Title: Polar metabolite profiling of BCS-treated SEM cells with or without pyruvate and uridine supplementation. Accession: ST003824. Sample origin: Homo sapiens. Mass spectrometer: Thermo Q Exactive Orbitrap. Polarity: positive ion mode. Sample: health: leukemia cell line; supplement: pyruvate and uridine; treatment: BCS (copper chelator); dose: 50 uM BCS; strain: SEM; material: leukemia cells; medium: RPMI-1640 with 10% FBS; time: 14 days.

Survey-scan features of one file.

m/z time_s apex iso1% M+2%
184.144 427 5.0e4 - -
241.079 428 3.9e5 - -
204.043 428 1.2e5 - -
806.933 428 9.7e4 - -
120.061 428 5.4e4 - -
338.155 428 3.8e4 - -
234.076 430 5.4e5 - -
413.139 430 2.3e5 - -
230.113 430 1.8e5 - -
227.063 430 1.7e5 - -
201.087 430 1.3e5 - -
184.060 430 1.3e5 - -
201.159 430 9.8e4 - -
267.108 430 9.5e4 - -
358.123 430 8.8e4 - -
227.102 430 6.1e4 - -
199.001 430 5.6e4 - -
245.076 431 5.9e5 12 -
189.087 431 5.6e5 - -
174.076 431 5.3e5 - -
299.083 431 5.2e5 12 -
139.050 431 3.6e5 - -
198.087 431 3.2e5 - -
123.096 431 2.9e5 - -
84.044 431 2.7e5 - -
776.958 431 2.7e5 34 -
157.060 431 2.5e5 - -
653.100 431 2.3e5 34 -
205.081 431 2.3e5 - -
171.076 431 2.1e5 - -
258.108 431 1.8e5 - -
754.975 431 1.6e5 - -
280.089 431 1.5e5 - -
128.070 431 1.4e5 - -
173.092 431 1.4e5 - -
600.073 431 1.3e5 - -
216.097 431 1.2e5 - -
410.967 431 1.2e5 - -
228.097 431 1.1e5 - -
126.055 431 1.1e5 - -
